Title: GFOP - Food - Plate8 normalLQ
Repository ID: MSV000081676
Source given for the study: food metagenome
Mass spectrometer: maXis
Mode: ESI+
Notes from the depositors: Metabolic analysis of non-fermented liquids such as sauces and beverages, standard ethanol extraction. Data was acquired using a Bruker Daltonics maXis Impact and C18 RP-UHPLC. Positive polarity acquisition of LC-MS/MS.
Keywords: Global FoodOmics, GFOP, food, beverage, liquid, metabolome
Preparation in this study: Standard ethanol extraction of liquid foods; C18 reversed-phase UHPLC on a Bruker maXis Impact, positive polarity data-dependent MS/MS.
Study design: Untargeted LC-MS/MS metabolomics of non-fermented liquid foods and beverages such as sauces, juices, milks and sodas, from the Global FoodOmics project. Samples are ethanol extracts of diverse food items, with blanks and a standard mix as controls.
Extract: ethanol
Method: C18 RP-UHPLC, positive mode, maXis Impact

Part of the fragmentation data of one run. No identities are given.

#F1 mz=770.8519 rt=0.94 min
M/Z: 90.9762 158.9639 226.9509 227.9557 294.9384 362.9256 363.9284 430.9134 498.9026 566.8943
Relative: 3 18 100 3 5 27 2 19 4 2

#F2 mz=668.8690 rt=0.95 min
M/Z: 158.9634 226.9509 362.9247 430.9155 477.9890 540.0061 622.0289 623.0311
Relative: 7 19 5 3 2 5 100 15

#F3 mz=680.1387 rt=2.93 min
M/Z: 120.9560 165.1260 183.1339 245.0811 263.0921 264.0969 265.0902 285.0735 343.0541 504.3330
Relative: 8 10 25 4 100 8 7 25 17 6

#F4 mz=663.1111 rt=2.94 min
M/Z: 120.9556 165.1217 183.1339 245.0827 263.0904 264.0989 540.0128 583.1764 584.2080 622.0319 623.0214
Relative: 11 8 38 8 48 6 5 7 8 100 5

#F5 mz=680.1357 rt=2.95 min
M/Z: 120.9566 165.1263 183.1331 260.1242 263.0922 264.0959 265.0919 285.0734 343.0502 583.2094
Relative: 8 8 14 5 100 11 9 44 20 9

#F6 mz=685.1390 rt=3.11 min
M/Z: 271.0540 565.1808 566.1976 585.2027 622.0291 685.1397
Relative: 4 5 4 3 4 100

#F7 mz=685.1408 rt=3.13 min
M/Z: 565.1904 566.1959 567.1994 585.1954 586.2256 622.0258 685.1389
Relative: 7 3 2 2 1 3 100

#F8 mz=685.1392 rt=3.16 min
M/Z: 329.1569 481.2682 565.1884 566.1930 583.1982 584.2103 585.1931 605.1854 685.1393
Relative: 1 2 6 2 2 1 2 1 100

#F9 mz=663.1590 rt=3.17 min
M/Z: 329.1566 540.0077 583.2023 622.0282 623.0248
Relative: 5 6 13 100 16

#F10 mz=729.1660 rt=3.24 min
M/Z: 365.1053 525.2914 609.2162 610.2118 627.2281 629.2227 729.1648
Relative: 2 2 4 1 3 3 100

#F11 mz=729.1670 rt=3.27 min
M/Z: 327.1232 365.0995 429.0576 525.2943 609.2244 627.2299 629.2218 630.2365 729.1659
Relative: 1 1 1 1 2 3 4 1 100

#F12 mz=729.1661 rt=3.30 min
M/Z: 327.1187 429.0606 525.2855 609.2173 610.2162 611.2043 627.2236 628.2339 629.2311 630.2299 729.1666
Relative: 1 1 1 5 1 1 1 1 5 1 100

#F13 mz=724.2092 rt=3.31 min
M/Z: 429.0590 525.2921 527.2891 609.2236 627.2280 628.2316 629.2355
Relative: 8 7 4 6 100 42 12

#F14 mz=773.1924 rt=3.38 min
M/Z: 569.3254 653.2419 654.2529 655.2473 671.2552 672.2544 673.2558 674.2505 675.2578 773.1924
Relative: 1 2 1 1 4 7 6 2 1 100

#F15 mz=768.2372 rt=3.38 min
M/Z: 569.3131 570.3196 571.3213 671.2542 672.2579 673.2559
Relative: 7 5 3 100 32 14

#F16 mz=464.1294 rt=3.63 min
M/Z: 142.9374 362.1894 413.1595 413.6619 414.1652 414.6638 464.1295
Relative: 4 6 100 37 12 6 32

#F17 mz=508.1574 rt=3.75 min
M/Z: 195.0843 406.2160 406.7231 407.2195 407.7195 448.1821 449.2003 457.1861 457.2761 457.6877 458.1881 458.6900 459.1859 508.1550
Relative: 3 12 4 3 2 3 5 100 2 65 23 5 2 42

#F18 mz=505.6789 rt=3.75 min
M/Z: 142.9360 406.2170 406.7203 407.2191 407.7193 448.1775 449.2002 457.1870 457.6895 458.1913
Relative: 2 100 43 12 3 2 6 57 25 10

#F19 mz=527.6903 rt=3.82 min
M/Z: 428.2309 428.7316 429.2301 479.2002 479.6989 480.2002
Relative: 100 47 13 84 23 18

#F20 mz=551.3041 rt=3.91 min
M/Z: 133.0844 144.0776 145.0476 147.0467 166.0902 177.1107 188.1031 221.1349 287.1457 288.1527 289.1479 305.1550 461.2650 472.2570 472.7590 473.2633 473.7632
Relative: 9 10 4 3 3 7 3 3 85 13 3 5 3 100 40 13 3

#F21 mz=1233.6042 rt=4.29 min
M/Z: 85.0281 127.0383 145.0490 146.0522 163.0596 164.0630 181.0716 289.0914 293.1956 294.1997 325.1123 326.1161 327.1169 455.2492 487.1650
Relative: 6 10 74 4 100 8 2 9 27 4 96 13 2 2 5

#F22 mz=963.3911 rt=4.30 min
M/Z: 145.0478 163.0583 325.1117 639.2800 963.3894
Relative: 7 7 4 1 100

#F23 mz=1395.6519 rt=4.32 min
M/Z: 85.0282 127.0383 145.0487 146.0529 163.0595 164.0630 289.0917 293.1953 294.1981 325.1126 326.1167 327.1177 455.2487 487.1655 488.1709
Relative: 3 5 36 3 57 4 8 19 3 100 13 2 5 11 2

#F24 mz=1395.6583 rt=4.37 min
M/Z: 85.0280 127.0388 145.0490 146.0526 163.0595 164.0632 289.0919 293.1953 294.1992 325.1129 326.1161 327.1190 455.2470 487.1668 488.1680 649.2189
Relative: 2 4 36 2 59 4 8 17 3 100 14 3 4 11 2 2

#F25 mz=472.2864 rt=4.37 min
M/Z: 85.0287 97.0257 127.0370 145.0494 163.0591 195.0886 315.1815
Relative: 54 13 47 100 22 25 14

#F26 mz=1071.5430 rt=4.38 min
M/Z: 85.0282 97.0279 127.0381 145.0489 146.0535 163.0596 164.0638 289.0921 293.1957 294.1992 325.1131 326.1151
Relative: 7 2 15 84 6 100 7 8 27 4 71 8

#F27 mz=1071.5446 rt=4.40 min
M/Z: 85.0282 97.0280 127.0383 145.0489 146.0519 163.0595 164.0632 181.0705 289.0914 293.1950 294.1984 325.1125 326.1161
Relative: 9 2 13 92 6 100 7 2 7 18 3 61 8

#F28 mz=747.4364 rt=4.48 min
M/Z: 85.0285 109.0281 127.0378 145.0489 146.0524 163.0592 164.0607 198.1861 293.1960 294.1978 296.1519 325.1120 477.2308 478.2340 479.2404 664.0327
Relative: 18 2 27 100 8 59 2 4 10 3 5 8 15 15 2 2

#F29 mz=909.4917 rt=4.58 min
M/Z: 85.0281 97.0281 127.0383 145.0489 146.0523 163.0596 164.0629 289.0913 293.1954 294.1992 325.1126 326.1161
Relative: 11 3 17 100 7 82 6 4 13 2 27 4

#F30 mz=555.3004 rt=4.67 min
M/Z: 120.9562 122.9522 138.9661 289.1441 290.1456 291.1398 307.1555 477.2321
Relative: 82 4 10 100 13 6 5 2

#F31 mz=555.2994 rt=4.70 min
M/Z: 120.9557 122.9515 138.9670 289.1439 290.1464 291.1425 307.1555
Relative: 91 4 11 100 14 7 4

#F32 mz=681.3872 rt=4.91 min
M/Z: 247.0427 248.0446 249.0399 265.0532 266.0554 267.0509 283.0651 289.1454 345.0104 346.0118 347.0081 363.0201 433.2415 434.2449 513.1970 514.2004 515.1967 681.3853
Relative: 100 13 8 91 13 7 6 3 77 11 7 3 10 3 13 4 2 4

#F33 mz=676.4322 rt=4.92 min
M/Z: 85.1007 95.0157 120.9565 140.9666 163.1145 169.1944 181.1260 242.0865 243.0713 244.0744 247.0429 248.0449 261.0822 265.0531 283.0643 345.0098 363.0190 428.2878 433.2418 513.1991 676.4340
Relative: 4 3 2 3 10 3 4 6 10 2 100 2 6 79 5 73 3 3 9 14 5

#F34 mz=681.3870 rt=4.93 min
M/Z: 247.0427 248.0445 249.0404 265.0530 266.0546 267.0510 283.0643 289.1445 345.0102 346.0119 347.0075 357.1640 363.0214 433.2418 434.2431 513.1978 514.2015 681.3864
Relative: 100 12 8 82 10 6 5 2 67 9 8 3 2 9 3 12 3 3

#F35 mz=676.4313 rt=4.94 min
M/Z: 85.1012 95.0160 120.9563 140.9660 145.1025 163.1142 169.1927 181.1258 242.0889 243.0704 247.0428 248.0444 261.0794 265.0530 266.0526 283.0636 289.1427 301.1014 345.0101 357.1638 358.1666 363.0188 413.2304 428.2831 433.2433 455.1326 513.1985 676.4315
Relative: 3 3 2 2 2 12 3 4 7 8 100 3 5 89 2 6 2 8 72 17 3 4 2 5 10 7 13 4

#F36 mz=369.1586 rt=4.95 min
M/Z: 118.9956 121.0133 122.0145 137.0081 138.0076 138.9867 139.0084 139.0231 153.0030 154.0022 155.0188 156.0168 156.9986 171.0132 172.0156 173.0122 189.0230 198.9558 202.9514 205.1065 216.9648 217.9631 221.1027 223.0863 223.1187 224.1184 225.1158 239.1122 307.2126
Relative: 2 19 3 39 4 5 5 7 45 5 41 3 7 100 13 7 3 2 2 3 11 2 4 2 18 4 2 15 5

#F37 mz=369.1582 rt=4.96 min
M/Z: 118.9946 121.0127 122.0141 137.0077 138.0102 138.9985 139.0236 153.0027 154.0038 155.0187 156.0206 156.9985 171.0132 172.0145 173.0126 205.1085 216.9642 221.1037 223.1180 224.1215 234.9728 239.1135 307.2095
Relative: 3 17 3 32 4 2 4 43 7 42 4 5 100 12 7 6 11 3 17 2 2 10 4

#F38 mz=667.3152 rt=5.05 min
M/Z: 85.0303 111.9684 113.9626 127.0384 131.9728 145.0478 163.0603 193.9210 209.9369 211.9305 229.9409 241.1230 259.1365 277.1449 281.8756 282.1540 295.1566 300.1616 321.0847 347.0953 348.0938 357.1044 362.1035 375.1139 380.1169 381.1200 398.1289 399.1325 403.1310 505.2608 506.2636 507.2666 509.1466 667.3149
Relative: 1 1 3 1 2 3 1 3 1 12 7 1 2 3 1 1 1 2 1 3 1 2 1 3 3 1 4 1 1 7 2 1 1 100

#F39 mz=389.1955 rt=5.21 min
M/Z: 82.0131 95.0182 100.0240 101.0245 102.0210 118.0342 119.0353 120.0330 156.9644 161.9706 174.9753 175.9753 176.9731 179.9806 180.9813 181.9780 197.9911 198.9924 199.9891 209.1750 227.1836 245.1959 263.2068 289.1313 290.1379 307.1411 308.1449 309.1398 325.1528 326.1552 327.1538 343.1630 344.1651 345.1624 361.1740 366.1809
Relative: 10 16 21 4 3 18 3 3 12 9 35 5 5 39 8 9 93 15 16 6 10 7 3 12 3 17 5 3 21 6 3 100 25 20 6 7

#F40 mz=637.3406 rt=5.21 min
M/Z: 161.9702 174.9755 179.9807 180.9818 181.9782 197.9912 198.9921 199.9889 289.1313 307.1428 325.1534 343.1636 344.1653 345.1623 366.1800 367.1821 368.1783 389.1957 511.3516
Relative: 6 2 39 6 7 100 16 16 2 4 4 33 9 6 20 6 4 4 4
